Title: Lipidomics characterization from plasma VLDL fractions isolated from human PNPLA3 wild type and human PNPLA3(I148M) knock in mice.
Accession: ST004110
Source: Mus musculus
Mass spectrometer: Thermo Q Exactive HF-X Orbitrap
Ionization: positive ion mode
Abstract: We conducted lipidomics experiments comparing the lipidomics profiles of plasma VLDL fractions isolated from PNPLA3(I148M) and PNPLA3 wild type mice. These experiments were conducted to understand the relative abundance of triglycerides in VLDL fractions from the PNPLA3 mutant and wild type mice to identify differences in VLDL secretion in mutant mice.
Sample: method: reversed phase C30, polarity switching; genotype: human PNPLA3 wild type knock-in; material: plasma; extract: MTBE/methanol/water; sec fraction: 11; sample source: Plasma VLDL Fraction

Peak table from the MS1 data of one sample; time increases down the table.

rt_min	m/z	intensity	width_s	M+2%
17.17	788.6725	1.7e5	11	-
17.17	279.1577	1.6e5	50	-
17.17	770.6905	1.4e5	12	-
17.17	211.1441	1.3e5	23	-
17.17	282.1177	1.2e5	19	-
17.17	321.2644	1.2e5	34	-
17.18	227.2118	1.4e5	76	-
17.18	541.4513	1.3e5	48	-
17.18	723.5161	1.2e5	11	-
17.18	212.1758	1.2e5	10	-
17.18	309.1674	1.2e5	47	-
17.18	592.5681	1.1e5	9	-
17.18	1071.9395	1.1e5	18	-
17.18	430.3645	1.0e5	10	-
17.20	421.3521	1.7e5	51	-
17.20	211.1693	1.3e5	9	-
17.21	787.6676	3.5e5	11	-
17.21	220.9347	1.6e5	67	-
17.21	230.1752	1.4e5	11	-
17.21	209.1649	1.3e5	38	-
17.21	265.1774	1.1e5	22	-
17.24	268.1022	1.5e5	229	-
17.24	228.1457	1.5e5	28	-
17.24	339.2141	1.2e5	11	-
17.24	751.6327	1.2e5	11	-
17.25	293.2087	1.5e5	50	-
17.25	333.2398	1.3e5	13	-
17.25	204.1240	1.1e5	13	-
17.27	294.9390	1.5e5	36	-
17.27	494.4766	1.0e5	13	-
17.28	577.5684	3.6e5	143	-
17.28	703.5403	1.3e5	20	-
17.28	311.1448	1.3e5	12	-
17.28	226.0121	1.2e5	9	-
17.28	281.2336	1.0e5	10	-
17.28	337.1983	1.0e5	10	-
17.30	335.9783	1.3e5	9	-
17.30	270.1559	1.2e5	17	-
17.31	748.5218	1.5e5	30	-
17.31	364.3056	1.4e5	22	-
17.31	244.1406	1.4e5	39	-
17.31	293.1969	1.2e5	18	-
17.31	716.5529	1.2e5	30	-
17.31	210.0985	1.1e5	20	-
17.31	302.3053	1.0e5	11	-
17.33	429.3190	1.5e5	22	-
17.33	277.2021	1.5e5	34	-
17.33	378.3212	1.4e5	48	-
17.34	267.1570	1.7e5	196	-
17.34	238.1660	1.1e5	12	-
17.34	732.5478	1.1e5	19	-
17.34	235.1916	1.1e5	8	-
17.34	759.6731	1.1e5	9	-
17.34	339.2504	1.0e5	8	-
17.36	293.1723	1.4e5	26	-
17.36	414.2697	1.3e5	13	-
17.36	790.5895	1.3e5	51	-
17.36	343.1538	1.3e5	17	-
17.36	366.1395	1.2e5	37	-
17.36	305.1573	1.0e5	8	-
17.36	329.1571	1.0e5	11	-
17.37	456.4203	2.4e5	9	-
17.37	381.1497	1.3e5	4	-
17.37	661.6617	1.1e5	10	-
17.37	476.3071	1.1e5	14	-
17.39	210.0852	1.2e5	11	-
17.39	302.2337	1.0e5	9	-
17.40	307.2491	1.6e5	252	-
17.40	341.2300	1.2e5	15	-
17.40	286.2376	1.1e5	10	-
17.42	251.1254	1.4e5	5	-
17.42	339.2142	1.2e5	9	-
17.42	274.2015	1.2e5	18	-
17.42	381.3406	1.2e5	4	-
17.43	550.5392	1.4e5	9	-
17.43	409.1983	1.4e5	29	-
17.45	353.2297	1.3e5	8	-
17.45	251.2230	1.2e5	19	-
17.45	585.4775	1.1e5	8	-
17.45	266.2227	1.0e5	5	-
17.46	593.5983	3.3e5	7	-
17.46	615.5812	2.7e5	6	-
17.46	408.3325	1.7e5	255	-
17.46	216.1596	1.2e5	18	-
17.47	311.1446	1.6e5	12	-
17.47	211.1442	1.2e5	7	-
17.47	240.1080	1.1e5	29	-
17.49	328.2847	1.3e5	16	-
17.49	230.1753	1.0e5	4	-
17.50	305.0292	1.0e5	14	-
17.52	251.1254	1.4e5	27	-
17.52	267.1930	1.3e5	39	-
17.52	207.1493	1.2e5	8	-
17.52	419.3152	9.9e4	11	-
17.53	740.6402	2.2e5	11	-
17.55	792.6717	2.4e5	12	-
17.55	252.1811	1.7e5	430	-
17.55	392.2880	1.7e5	18	-
17.56	797.6275	1.9e5	9	-
17.56	745.5957	1.8e5	11	-
